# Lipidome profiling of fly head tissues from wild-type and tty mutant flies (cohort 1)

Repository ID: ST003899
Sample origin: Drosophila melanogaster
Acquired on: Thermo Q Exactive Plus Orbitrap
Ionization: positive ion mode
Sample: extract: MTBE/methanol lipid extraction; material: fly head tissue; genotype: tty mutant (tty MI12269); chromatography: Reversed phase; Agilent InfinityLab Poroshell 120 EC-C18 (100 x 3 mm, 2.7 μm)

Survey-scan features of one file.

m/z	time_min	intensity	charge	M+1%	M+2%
1058.659	15.37	2.2e5	-	-	-
507.441	15.37	1.8e5	-	-	-
879.784	15.37	1.2e5	-	-	-
767.616	15.38	3.4e5	-	-	-
768.619	15.38	2.7e5	-	-	-
729.600	15.38	2.1e5	-	-	-
836.760	15.38	1.9e5	-	-	-
644.598	15.38	1.8e5	-	-	-
379.336	15.38	1.4e5	-	-	-
464.349	15.38	1.0e5	-	-	-
850.749	15.39	5.6e5	1	81	-
802.764	15.39	5.1e5	1	69	-
904.888	15.39	2.0e5	-	-	-
802.655	15.39	1.8e5	-	-	-
383.204	15.39	1.7e5	-	-	-
894.812	15.40	1.2e5	-	-	-
493.408	15.40	9.6e4	-	-	-
867.710	15.41	2.4e5	-	-	-
593.942	15.42	6.1e5	-	-	-
882.733	15.42	5.8e5	1	71	-
888.765	15.42	4.7e5	1	69	-
479.409	15.42	2.8e5	-	-	-
719.606	15.42	2.7e5	-	-	-
859.757	15.42	2.1e5	-	-	-
717.660	15.42	2.0e5	-	-	-
307.248	15.42	1.3e5	-	-	-
742.656	15.42	1.3e5	-	-	-
753.668	15.42	5.1e5	-	-	-
839.751	15.42	3.3e5	-	-	-
712.043	15.42	2.1e5	-	-	-
548.467	15.42	1.8e5	-	-	-
876.764	15.43	2.9e5	-	-	-
364.233	15.44	1.8e5	-	-	-
651.295	15.44	1.2e5	-	-	-
718.602	15.45	6.3e5	-	-	-
838.744	15.45	5.6e5	-	-	-
800.675	15.45	3.4e5	1	63	-
858.754	15.45	2.8e5	-	-	-
713.254	15.45	1.9e5	-	-	-
811.746	15.46	2.6e5	-	-	-
495.409	15.46	1.4e5	-	-	-
534.886	15.46	9.4e4	-	-	-
779.684	15.47	2.8e5	-	-	-
864.764	15.48	7.8e5	-	-	-
689.557	15.48	2.3e5	-	-	-
368.264	15.48	1.2e5	-	-	-
497.447	15.49	2.2e5	-	-	-
739.302	15.49	2.1e5	-	-	-
842.708	15.49	3.1e5	1	67	-
768.670	15.50	2.3e5	-	-	-
865.768	15.51	6.1e5	1	35	-
496.416	15.52	1.3e5	-	-	-
547.443	15.52	1.3e5	-	-	-
464.348	15.53	1.4e5	-	-	-
721.634	15.55	3.8e5	-	-	-
745.622	15.55	1.9e5	-	-	-
769.692	15.55	1.6e5	-	-	-
493.399	15.55	1.5e5	-	-	-
521.420	15.55	1.3e5	-	-	-
872.769	15.56	4.0e5	1	63	-
747.648	15.56	2.5e5	-	-	-
854.850	15.56	1.5e5	-	-	-
481.425	15.57	5.1e5	-	-	-
309.227	15.57	2.9e5	-	-	-
377.320	15.57	2.0e5	-	-	-
895.742	15.57	2.0e5	-	-	-
521.429	15.57	1.7e5	-	-	-
486.355	15.57	1.5e5	-	-	-
852.765	15.58	5.4e5	1	61	-
868.722	15.58	4.4e5	1	78	-
773.665	15.58	2.0e5	-	-	-
760.586	15.58	1.5e5	-	-	-
506.420	15.58	1.2e5	-	-	-
882.732	15.59	6.0e5	-	-	-
819.726	15.59	3.9e5	-	-	-
853.846	15.59	2.6e5	-	-	-
478.389	15.59	1.8e5	-	-	-
896.749	15.60	5.1e5	1	81	-
890.780	15.60	4.9e5	1	59	-
894.739	15.60	3.3e5	-	-	-
830.796	15.60	2.8e5	-	-	-
734.630	15.60	2.8e5	-	-	-
717.525	15.60	2.4e5	-	-	-
879.784	15.60	2.3e5	-	-	-
689.558	15.60	2.2e5	-	-	-
837.736	15.60	2.1e5	-	-	-
904.797	15.60	2.1e5	-	-	-
862.750	15.60	1.9e5	-	-	-
851.778	15.61	6.2e5	-	-	-
795.647	15.61	5.3e5	1	58	-
828.648	15.61	4.2e5	-	-	-
482.428	15.61	2.9e5	-	-	-
594.944	15.61	2.2e5	-	-	-
840.687	15.61	1.8e5	-	-	-
765.354	15.61	1.5e5	-	-	-
840.708	15.62	2.5e5	-	-	-
610.184	15.62	2.2e5	-	-	-
700.637	15.62	1.7e5	-	-	-
782.759	15.62	2.4e5	-	-	-
509.456	15.62	2.3e5	-	-	-
828.706	15.64	5.8e5	1	61	-
878.780	15.64	3.5e5	-	-	-
545.456	15.64	1.8e5	-	-	-
821.663	15.64	1.7e5	-	-	-
697.616	15.64	1.5e5	-	-	-
829.653	15.65	2.6e5	-	-	-
392.287	15.65	2.4e5	-	-	-
892.797	15.65	2.2e5	-	-	-
756.686	15.65	1.6e5	-	-	-
748.645	15.65	1.6e5	-	-	-
383.204	15.65	1.3e5	-	-	-
783.646	15.65	1.3e5	-	-	-
591.947	15.66	2.0e5	-	-	-
308.279	15.66	1.6e5	-	-	-
745.632	15.67	8.2e5	1	56	-
507.441	15.67	3.4e5	-	-	-
746.570	15.67	3.0e5	-	-	-
770.715	15.67	2.1e5	-	-	-
741.318	15.67	1.3e5	-	-	-
828.781	15.68	2.0e5	-	-	-
535.472	15.68	1.5e5	-	-	-
304.248	15.68	1.5e5	-	-	-
866.780	15.68	2.4e5	-	-	-
796.702	15.69	1.6e5	-	-	-
400.254	15.69	1.1e5	-	-	-
566.913	15.71	2.2e5	-	-	-
807.716	15.72	4.4e5	-	-	-
767.369	15.72	2.5e5	-	-	-
610.184	15.72	1.3e5	-	-	-
827.779	15.73	7.8e5	-	-	-
782.758	15.73	2.8e5	-	-	-
524.476	15.73	2.5e5	-	-	-
862.750	15.73	2.2e5	-	-	-
734.631	15.73	1.8e5	-	-	-
597.936	15.74	2.4e5	-	-	-
364.233	15.74	1.5e5	-	-	-
563.916	15.75	1.6e5	-	-	-
766.022	15.75	1.2e5	-	-	-
869.741	15.77	3.0e5	-	-	-
599.503	15.77	1.9e5	-	-	-
521.429	15.77	1.7e5	-	-	-
629.221	15.77	1.0e5	-	-	-
832.730	15.79	4.8e5	-	-	-
880.815	15.79	1.8e5	-	-	-
547.442	15.79	1.5e5	-	-	-
749.666	15.80	4.5e5	-	-	-
773.655	15.80	1.2e5	-	-	-
509.456	15.81	3.3e5	-	-	-
880.795	15.82	2.8e5	-	-	-
731.578	15.82	2.2e5	-	-	-
868.740	15.83	5.6e5	-	-	-
524.475	15.83	1.9e5	-	-	-
520.445	15.83	1.6e5	-	-	-
775.681	15.84	3.9e5	-	-	-
468.413	15.84	1.9e5	-	-	-
848.732	15.84	1.7e5	-	-	-
822.716	15.84	1.6e5	-	-	-
689.558	15.84	1.5e5	-	-	-
793.418	15.86	2.0e5	1	64	-
377.320	15.86	1.5e5	-	-	-
757.702	15.87	4.8e5	-	-	-
894.754	15.87	2.6e5	-	-	-
758.571	15.87	2.0e5	-	-	-
823.678	15.88	6.2e5	1	53	-
856.738	15.89	6.4e5	1	56	-
801.696	15.89	2.3e5	-	-	-
810.792	15.89	1.7e5	-	-	-
786.667	15.89	1.7e5	-	-	-
535.472	15.90	4.0e5	-	-	-
881.798	15.90	1.9e5	-	-	-
751.665	15.91	2.5e5	-	-	-
745.557	15.91	1.9e5	-	-	-
364.233	15.91	1.5e5	-	-	-
573.488	15.92	3.6e5	1	51	-
785.664	15.92	1.9e5	-	-	-
850.697	15.92	1.7e5	-	-	-
740.522	15.92	1.6e5	-	-	-
520.436	15.92	1.4e5	-	-	-
464.292	15.92	1.4e5	-	-	-
835.757	15.93	3.4e5	-	-	-
940.833	15.93	2.3e5	-	-	-
304.248	15.93	1.4e5	-	-	-
788.678	15.94	2.8e5	-	-	-
563.915	15.94	1.6e5	-	-	-
802.693	15.94	1.1e5	-	-	-
773.664	15.94	2.9e5	1	61	-
848.753	15.94	2.5e5	-	-	-
954.849	15.95	3.3e5	1	45	-
419.315	15.95	1.9e5	-	-	-
849.694	15.96	2.0e5	-	-	-
795.437	15.98	2.1e5	-	-	-
515.424	15.98	2.0e5	-	-	-
591.947	15.98	1.7e5	-	-	-
824.733	15.99	1.7e5	-	-	-
506.421	16.00	1.1e5	-	-	-
801.685	16.01	2.6e5	-	-	-
776.677	16.01	2.1e5	-	-	-
897.772	16.02	3.2e5	-	-	-
745.557	16.03	2.0e5	-	-	-
924.785	16.04	3.6e5	1	42	-
